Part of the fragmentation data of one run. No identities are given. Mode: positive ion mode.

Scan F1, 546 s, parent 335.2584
335.256: 100, 333.332: 10, 333.278: 18, 333.226: 11, 332.337: 9, 329.199: 8, 317.288: 7, 278.189: 5, 264.183: 5, 246.808: 6, 224.135: 6, 218.112: 5, 201.125: 6, 201.077: 9, 193.114: 5, 189.078: 8, 177.077: 9, 159.120: 10, 152.109: 11, 149.127: 7, 137.098: 6, 105.069: 6

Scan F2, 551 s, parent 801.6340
586.178: 6, 549.405: 8, 548.408: 37, 547.404: 99, 476.242: 6, 453.305: 7, 433.279: 6, 430.259: 5, 427.246: 10, 413.263: 7, 401.224: 5, 399.179: 6, 391.268: 8, 330.205: 10, 329.202: 36, 313.199: 7, 312.190: 30, 311.190: 100, 294.178: 6, 293.179: 60, 219.743: 6, 184.069: 9

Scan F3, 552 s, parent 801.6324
549.411: 6, 548.408: 31, 547.400: 75, 471.252: 6, 445.166: 5, 427.240: 5, 407.272: 4, 399.226: 5, 331.312: 5, 330.203: 5, 329.200: 25, 312.194: 25, 311.191: 100, 297.170: 6, 294.181: 14, 293.176: 49

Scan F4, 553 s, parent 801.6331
799.521: 5, 550.407: 6, 548.477: 7, 548.411: 37, 547.402: 72, 463.241: 5, 461.290: 5, 429.256: 5, 427.244: 4, 396.141: 4, 375.120: 5, 330.209: 5, 329.200: 30, 313.193: 6, 312.189: 15, 311.189: 100, 297.177: 6, 294.187: 11, 293.179: 37, 223.149: 5, 184.079: 4, 50.988: 5

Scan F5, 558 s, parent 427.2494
427.245: 100, 425.403: 2, 425.302: 2, 425.251: 3, 425.210: 4, 424.277: 2, 387.235: 4, 379.764: 2, 352.196: 2, 337.213: 2, 316.126: 2, 315.119: 3, 301.140: 3, 297.154: 1, 211.146: 2, 209.014: 2, 187.098: 2, 174.071: 2, 168.107: 4, 167.103: 4, 109.097: 1, 78.957: 2

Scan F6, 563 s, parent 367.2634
367.264: 30, 365.290: 10, 365.245: 10, 365.197: 6, 364.236: 5, 350.123: 5, 335.249: 5, 327.177: 8, 326.900: 6, 299.185: 6, 293.093: 16, 276.082: 24, 275.083: 100, 259.150: 7, 247.088: 9, 228.051: 6, 223.161: 6, 219.091: 30, 213.133: 6, 206.202: 6, 128.049: 8, 55.999: 6

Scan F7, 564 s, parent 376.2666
376.265: 69, 374.379: 14, 374.255: 8, 357.232: 10, 337.233: 11, 335.226: 11, 333.238: 8, 311.194: 12, 294.181: 9, 293.179: 13, 232.209: 9, 205.187: 8, 203.147: 8, 186.135: 13, 185.134: 35, 174.141: 10, 173.133: 100, 171.081: 8, 162.125: 9, 159.113: 23, 145.102: 7, 131.093: 8

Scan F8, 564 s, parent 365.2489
365.248: 25, 363.231: 14, 363.177: 5, 349.269: 5, 347.239: 4, 345.165: 5, 336.141: 6, 317.274: 5, 309.226: 5, 307.208: 5, 294.088: 4, 293.090: 9, 281.085: 9, 275.082: 100, 259.323: 7, 255.172: 5, 219.091: 17, 217.113: 5, 170.042: 5, 158.102: 5, 147.115: 6, 142.040: 10

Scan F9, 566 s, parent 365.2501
365.245: 19, 363.233: 8, 347.238: 6, 326.189: 6, 323.191: 4, 317.200: 6, 311.165: 5, 299.192: 8, 295.154: 6, 293.087: 16, 277.201: 6, 275.083: 100, 247.086: 10, 221.076: 8, 219.131: 4, 219.091: 15, 218.086: 13, 211.114: 4, 209.132: 8, 159.117: 7, 128.053: 5, 123.118: 4

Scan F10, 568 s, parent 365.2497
365.248: 34, 363.232: 17, 363.168: 6, 353.261: 9, 347.243: 6, 345.246: 5, 337.211: 5, 327.224: 6, 317.194: 8, 311.192: 7, 307.219: 6, 299.189: 16, 297.257: 7, 282.198: 6, 281.178: 6, 276.078: 13, 275.081: 100, 247.082: 7, 220.095: 13, 219.090: 11, 173.042: 8

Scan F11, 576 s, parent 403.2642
403.263: 30, 401.413: 6, 401.386: 5, 401.298: 7, 401.248: 12, 400.401: 11, 400.299: 5, 371.688: 7, 363.232: 7, 361.255: 7, 337.206: 12, 319.196: 9, 295.104: 6, 274.087: 7, 235.101: 6, 227.172: 6, 172.140: 9, 171.137: 100, 169.098: 7, 168.072: 6, 149.023: 10, 122.058: 9

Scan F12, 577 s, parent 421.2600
421.258: 100, 419.268: 4, 418.348: 3, 405.250: 4, 403.303: 3, 390.749: 3, 383.243: 5, 382.237: 3, 381.221: 9, 379.257: 3, 361.957: 3, 337.208: 5, 301.156: 3, 251.139: 3, 213.046: 2, 172.140: 7, 171.138: 47, 167.033: 2, 154.059: 6, 153.053: 6, 149.022: 8, 127.113: 8

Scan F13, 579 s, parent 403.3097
401.345: 5, 401.242: 8, 401.214: 6, 400.391: 5, 383.232: 5, 365.232: 7, 361.254: 18, 361.199: 12, 339.042: 7, 337.210: 4, 325.156: 5, 283.208: 4, 265.172: 6, 179.103: 6, 172.177: 6, 172.144: 14, 171.138: 100, 155.094: 6, 149.024: 5, 129.079: 4, 123.117: 7

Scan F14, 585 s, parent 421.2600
421.256: 100, 419.275: 4, 419.251: 5, 383.241: 4, 381.262: 3, 381.225: 4, 379.259: 4, 361.227: 6, 307.198: 4, 292.980: 5, 235.185: 4, 229.114: 6, 227.134: 4, 223.054: 4, 183.118: 4, 171.137: 3, 171.067: 9, 153.056: 14, 149.022: 11, 131.837: 4, 126.063: 5, 125.061: 6

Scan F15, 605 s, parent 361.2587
361.256: 100, 359.289: 14, 359.250: 12, 359.206: 10, 344.268: 9, 341.281: 10, 287.203: 9, 220.123: 8, 218.104: 10, 217.107: 14, 207.117: 8, 203.089: 15, 201.128: 10, 189.072: 20, 185.099: 9, 175.058: 18, 161.044: 10, 159.081: 9, 145.071: 10, 133.100: 10, 121.124: 8, 105.070: 12

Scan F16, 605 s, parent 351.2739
351.270: 100, 349.256: 41, 349.226: 15, 335.262: 6, 333.276: 7, 308.242: 9, 255.122: 9, 238.113: 7, 237.161: 8, 219.115: 6, 211.149: 7, 200.115: 6, 191.174: 7, 190.174: 6, 151.171: 7, 151.076: 8, 135.114: 13, 128.980: 10, 123.119: 11, 121.099: 8, 109.104: 6, 107.089: 10

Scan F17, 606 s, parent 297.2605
297.259: 11, 275.259: 18, 259.250: 4, 258.251: 23, 257.249: 100, 240.242: 5, 239.237: 34, 97.100: 5

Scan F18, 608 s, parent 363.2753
363.271: 100, 361.365: 14, 361.314: 15, 361.255: 74, 360.372: 7, 347.270: 10, 332.251: 8, 245.132: 12, 231.210: 9, 231.123: 7, 203.092: 9, 201.160: 10, 189.162: 12, 189.076: 8, 186.894: 8, 175.060: 13, 173.131: 9, 161.131: 10, 159.117: 10, 149.136: 9, 123.120: 9, 121.098: 7

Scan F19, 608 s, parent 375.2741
375.272: 100, 373.304: 27, 373.256: 69, 372.353: 12, 357.263: 10, 329.299: 9, 315.195: 10, 313.203: 8, 301.198: 9, 263.089: 16, 245.136: 13, 235.161: 9, 220.100: 10, 217.065: 12, 203.089: 21, 201.164: 12, 199.110: 9, 189.074: 11, 171.115: 9, 136.126: 12, 135.117: 10, 123.115: 16

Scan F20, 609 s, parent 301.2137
299.232: 22, 277.270: 8, 276.259: 22, 275.259: 8, 259.255: 9, 258.250: 100, 257.246: 51, 240.239: 48, 239.239: 14, 233.226: 9, 202.091: 6, 201.163: 10, 177.158: 9, 175.059: 9, 173.132: 7, 158.124: 6, 146.124: 10, 141.123: 7, 135.076: 6, 133.097: 7, 131.087: 10, 104.075: 10

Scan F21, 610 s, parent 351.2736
351.271: 100, 349.305: 8, 349.246: 12, 349.184: 8, 349.151: 7, 335.278: 7, 333.265: 8, 301.289: 9, 287.280: 7, 219.204: 9, 217.190: 10, 203.180: 8, 183.115: 7, 175.142: 9, 161.133: 14, 149.130: 11, 147.117: 9, 135.115: 15, 128.977: 14, 109.100: 10, 105.070: 8, 93.074: 7

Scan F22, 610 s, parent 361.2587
361.254: 100, 359.295: 33, 359.231: 14, 358.317: 10, 345.286: 9, 343.268: 13, 341.283: 9, 313.291: 10, 301.195: 10, 287.182: 9, 278.889: 9, 245.137: 11, 217.104: 13, 203.088: 15, 189.076: 15, 177.072: 11, 175.059: 10, 173.134: 9, 163.147: 13, 163.058: 11, 149.132: 11, 133.102: 13

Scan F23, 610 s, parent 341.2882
341.286: 71, 339.271: 100, 325.313: 9, 325.250: 8, 323.271: 10, 323.234: 7, 321.254: 12, 307.276: 7, 287.228: 10, 254.208: 9, 233.076: 9, 231.110: 11, 213.133: 7, 203.086: 8, 191.177: 8, 187.116: 11, 171.122: 8, 157.098: 10, 147.122: 12, 135.126: 12, 95.087: 7, 92.062: 8

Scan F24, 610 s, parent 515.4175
513.368: 7, 513.313: 9, 513.264: 10, 456.306: 11, 344.177: 13, 329.212: 11, 302.233: 9, 301.220: 22, 275.258: 22, 258.254: 22, 257.248: 100, 248.129: 18, 240.241: 30, 239.238: 99, 213.221: 8, 203.124: 8, 202.127: 8, 143.017: 11, 137.134: 11, 115.019: 16, 109.100: 7, 95.086: 10

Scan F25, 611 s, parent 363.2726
363.270: 100, 361.304: 12, 361.254: 76, 345.276: 11, 333.245: 12, 319.304: 9, 276.185: 11, 235.176: 9, 231.116: 12, 217.113: 8, 203.091: 13, 176.059: 8, 174.140: 8, 169.103: 7, 159.123: 11, 157.108: 8, 149.135: 8, 149.045: 8, 148.034: 8, 147.039: 8, 123.114: 7, 109.103: 9

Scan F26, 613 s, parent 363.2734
363.269: 100, 361.366: 13, 361.303: 20, 361.252: 48, 347.287: 6, 321.222: 11, 276.175: 7, 269.191: 7, 231.123: 6, 217.191: 6, 203.182: 10, 203.087: 10, 189.078: 6, 185.137: 6, 177.174: 7, 175.156: 7, 161.040: 6, 144.089: 7, 143.088: 9, 135.116: 9, 133.102: 8, 107.087: 6

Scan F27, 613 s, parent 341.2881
341.286: 100, 339.276: 49, 339.219: 9, 323.276: 9, 321.280: 12, 306.074: 7, 227.145: 6, 219.213: 5, 215.139: 7, 171.084: 6, 169.096: 11, 151.149: 6, 142.073: 6, 135.115: 5, 135.047: 7, 121.101: 6

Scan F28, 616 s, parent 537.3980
537.394: 100, 535.454: 7, 535.369: 12, 535.271: 60, 535.222: 7, 534.266: 14, 518.403: 8, 517.393: 7, 507.269: 8, 506.229: 14, 448.216: 10, 447.237: 16, 436.259: 10, 433.198: 7, 310.183: 7, 284.292: 8, 267.133: 7, 266.258: 11, 265.252: 16, 262.127: 8, 229.167: 8, 155.070: 8

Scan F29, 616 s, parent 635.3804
635.375: 25, 633.427: 6, 633.242: 6, 632.407: 9, 607.254: 6, 580.273: 6, 579.261: 8, 575.352: 6, 566.250: 20, 565.245: 100, 547.234: 5, 521.258: 8, 504.250: 5, 503.247: 24, 492.221: 7, 480.252: 18, 479.240: 11, 465.230: 42, 464.229: 5, 463.226: 10, 353.126: 6, 251.092: 5

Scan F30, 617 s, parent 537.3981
537.395: 93, 535.383: 10, 535.274: 100, 520.248: 7, 518.259: 7, 508.268: 21, 507.276: 19, 464.282: 7, 463.276: 10, 462.241: 10, 448.229: 7, 447.216: 7, 436.258: 14, 435.254: 10, 434.238: 18, 405.242: 7, 293.112: 7, 265.256: 11, 243.067: 7, 163.150: 10, 155.092: 6, 151.149: 8

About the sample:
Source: Cyanobacteria
Mass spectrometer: maXis
Study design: A crude extract library of field-collected marine cyanobacteria from Panama and the Red Sea, profiled by LC-MS/MS for natural product discovery. Each run is a different field collection, with no designed comparison between groups.
Preparation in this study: Crude extracts of field-collected cyanobacteria analysed by LC-MS/MS on a Bruker maXis instrument.
Material: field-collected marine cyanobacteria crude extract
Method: maXis LC-MS/MS
Dataset: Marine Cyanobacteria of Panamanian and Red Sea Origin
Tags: cyanobacteria
